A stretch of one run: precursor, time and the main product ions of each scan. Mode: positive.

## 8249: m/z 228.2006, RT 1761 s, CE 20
Abundant [above 33% of base peak]	67.054, 81.070, 83.086, 95.085, 109.100

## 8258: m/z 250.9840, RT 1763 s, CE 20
Abundant [above 33% of base peak]	196.964, 223.976, 241.986
Less abundant [8-33%]	250.986

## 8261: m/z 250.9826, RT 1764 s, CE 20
Abundant [above 33% of base peak]	196.966, 223.976, 241.985, 250.986

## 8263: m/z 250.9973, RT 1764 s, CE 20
Abundant [above 33% of base peak]	196.966, 223.976, 241.987

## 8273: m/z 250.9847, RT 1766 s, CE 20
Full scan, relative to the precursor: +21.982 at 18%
Abundant [above 33% of base peak]	196.967, 223.976, 241.987, 250.989

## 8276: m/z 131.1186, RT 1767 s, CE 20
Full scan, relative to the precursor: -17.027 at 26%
Abundant [above 33% of base peak]	73.065

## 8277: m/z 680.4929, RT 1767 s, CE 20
Abundant [above 33% of base peak]	663.458, 664.458
Less abundant [8-33%]	607.389, 665.463

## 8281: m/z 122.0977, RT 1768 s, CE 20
Abundant [above 33% of base peak]	122.096

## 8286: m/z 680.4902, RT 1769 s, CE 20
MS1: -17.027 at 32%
Abundant [above 33% of base peak]	663.456, 664.458
Less abundant [8-33%]	607.386

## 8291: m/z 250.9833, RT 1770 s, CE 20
Abundant [above 33% of base peak]	196.965, 223.975, 241.987, 250.986

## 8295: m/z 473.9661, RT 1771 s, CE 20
Abundant [above 33% of base peak]	473.959

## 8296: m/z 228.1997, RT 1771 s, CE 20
Abundant [above 33% of base peak]	67.054, 81.069, 95.086, 97.101, 109.101

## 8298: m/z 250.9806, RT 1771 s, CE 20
Abundant [above 33% of base peak]	196.966, 223.976, 241.986

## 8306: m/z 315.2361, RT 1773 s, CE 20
Abundant [above 33% of base peak]	91.054, 297.277, 315.235

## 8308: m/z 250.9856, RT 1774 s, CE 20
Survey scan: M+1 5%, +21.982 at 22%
Abundant [above 33% of base peak]	196.967, 223.976, 241.989

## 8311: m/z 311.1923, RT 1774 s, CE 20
Abundant [above 33% of base peak]	91.055

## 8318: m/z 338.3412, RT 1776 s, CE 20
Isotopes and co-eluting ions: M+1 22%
Abundant [above 33% of base peak]	90.056

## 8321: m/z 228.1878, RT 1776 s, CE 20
Abundant [above 33% of base peak]	67.054, 81.070, 95.086, 109.102

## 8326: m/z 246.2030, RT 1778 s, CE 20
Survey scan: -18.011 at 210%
Abundant [above 33% of base peak]	246.207

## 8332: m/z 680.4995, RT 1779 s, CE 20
Abundant [above 33% of base peak]	663.452, 664.454
Less abundant [8-33%]	607.388

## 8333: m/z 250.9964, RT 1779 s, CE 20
Abundant [above 33% of base peak]	196.966, 223.976, 241.986

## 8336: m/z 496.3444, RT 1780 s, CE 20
Abundant [above 33% of base peak]	496.338

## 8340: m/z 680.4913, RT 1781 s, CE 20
Abundant [above 33% of base peak]	663.456, 664.460
Less abundant [8-33%]	607.392

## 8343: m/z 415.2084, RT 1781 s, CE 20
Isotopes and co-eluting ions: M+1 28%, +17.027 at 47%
Abundant [above 33% of base peak]	119.085

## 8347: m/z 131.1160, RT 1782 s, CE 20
Abundant [above 33% of base peak]	73.065

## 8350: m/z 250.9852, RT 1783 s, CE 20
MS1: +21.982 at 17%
Abundant [above 33% of base peak]	196.966, 223.977, 241.987, 250.987

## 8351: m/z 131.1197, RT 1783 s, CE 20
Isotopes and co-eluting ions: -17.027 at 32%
Abundant [above 33% of base peak]	73.065, 86.098

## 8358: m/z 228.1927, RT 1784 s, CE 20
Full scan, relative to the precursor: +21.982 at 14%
Abundant [above 33% of base peak]	67.054, 81.070, 95.085, 109.102
Less abundant [8-33%]	83.086

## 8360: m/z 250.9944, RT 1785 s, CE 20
Abundant [above 33% of base peak]	196.965, 223.975, 241.987

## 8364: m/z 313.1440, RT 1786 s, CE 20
Abundant [above 33% of base peak]	91.054

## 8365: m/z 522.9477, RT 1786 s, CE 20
Abundant [above 33% of base peak]	272.967

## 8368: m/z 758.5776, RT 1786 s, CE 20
Abundant [above 33% of base peak]	184.074, 758.569

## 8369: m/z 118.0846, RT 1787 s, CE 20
Abundant [above 33% of base peak]	72.080

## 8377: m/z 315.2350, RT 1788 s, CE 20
Abundant [above 33% of base peak]	91.054, 193.124

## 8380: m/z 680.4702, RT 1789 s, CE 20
Abundant [above 33% of base peak]	663.457, 664.461
Less abundant [8-33%]	607.389

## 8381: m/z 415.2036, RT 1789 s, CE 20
Abundant [above 33% of base peak]	119.085

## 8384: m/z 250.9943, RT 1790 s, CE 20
Abundant [above 33% of base peak]	196.964, 223.976, 241.986

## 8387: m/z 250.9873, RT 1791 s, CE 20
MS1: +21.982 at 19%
Abundant [above 33% of base peak]	196.966, 223.977, 241.987, 250.988

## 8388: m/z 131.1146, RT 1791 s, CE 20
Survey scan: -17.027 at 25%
Abundant [above 33% of base peak]	73.065

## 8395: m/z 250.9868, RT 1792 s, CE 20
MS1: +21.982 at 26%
Abundant [above 33% of base peak]	196.965, 223.975, 241.987, 250.987

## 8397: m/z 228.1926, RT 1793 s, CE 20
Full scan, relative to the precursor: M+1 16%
Abundant [above 33% of base peak]	67.054, 81.069, 83.086, 95.085, 109.101, 175.147

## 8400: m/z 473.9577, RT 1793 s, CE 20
Abundant [above 33% of base peak]	464.957, 473.955

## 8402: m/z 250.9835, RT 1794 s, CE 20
Abundant [above 33% of base peak]	196.964, 223.976, 241.987

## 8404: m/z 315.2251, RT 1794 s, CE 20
Abundant [above 33% of base peak]	91.055, 149.023, 297.279

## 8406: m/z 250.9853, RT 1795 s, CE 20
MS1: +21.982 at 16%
Abundant [above 33% of base peak]	196.968, 223.977, 241.987, 250.986

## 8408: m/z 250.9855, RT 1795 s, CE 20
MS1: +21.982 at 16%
Abundant [above 33% of base peak]	196.965, 223.976, 241.986, 250.987

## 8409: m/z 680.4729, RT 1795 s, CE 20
Abundant [above 33% of base peak]	663.455, 664.457
Less abundant [8-33%]	607.389, 665.460

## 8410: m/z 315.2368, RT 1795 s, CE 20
Abundant [above 33% of base peak]	91.055, 315.235

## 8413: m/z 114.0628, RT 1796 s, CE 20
Abundant [above 33% of base peak]	114.067

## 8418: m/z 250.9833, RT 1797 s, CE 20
Abundant [above 33% of base peak]	196.968, 223.976, 241.987

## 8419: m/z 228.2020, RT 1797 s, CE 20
Abundant [above 33% of base peak]	67.054, 69.069, 81.071, 83.085, 95.085, 109.101

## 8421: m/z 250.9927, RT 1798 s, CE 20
Abundant [above 33% of base peak]	196.966, 223.975, 241.987

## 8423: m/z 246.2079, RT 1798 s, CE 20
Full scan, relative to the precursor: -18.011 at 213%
Abundant [above 33% of base peak]	246.207

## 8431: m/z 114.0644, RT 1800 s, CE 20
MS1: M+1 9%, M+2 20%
Abundant [above 33% of base peak]	114.066

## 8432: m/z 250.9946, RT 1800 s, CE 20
Abundant [above 33% of base peak]	196.964, 223.975, 241.987

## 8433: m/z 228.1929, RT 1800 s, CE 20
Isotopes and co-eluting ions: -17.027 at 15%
Abundant [above 33% of base peak]	67.054, 81.070, 95.086, 97.102, 109.102

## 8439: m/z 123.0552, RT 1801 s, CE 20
Abundant [above 33% of base peak]	122.096

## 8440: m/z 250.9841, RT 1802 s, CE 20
Abundant [above 33% of base peak]	196.965, 223.976, 241.988

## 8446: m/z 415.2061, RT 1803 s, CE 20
Abundant [above 33% of base peak]	119.086

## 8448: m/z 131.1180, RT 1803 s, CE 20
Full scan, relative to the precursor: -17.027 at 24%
Abundant [above 33% of base peak]	73.065, 86.097

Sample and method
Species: Homo sapiens
MS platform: Bruker Impact II QqTOF
Preparation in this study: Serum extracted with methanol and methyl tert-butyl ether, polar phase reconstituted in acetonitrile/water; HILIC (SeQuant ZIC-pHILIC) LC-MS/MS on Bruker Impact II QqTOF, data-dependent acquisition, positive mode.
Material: serum
Clinical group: decompensated NAFLD-related cirrhosis
Method: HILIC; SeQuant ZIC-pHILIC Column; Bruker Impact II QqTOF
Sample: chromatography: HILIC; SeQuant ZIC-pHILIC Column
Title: Cirrhosis-related metabolomics study
Accession: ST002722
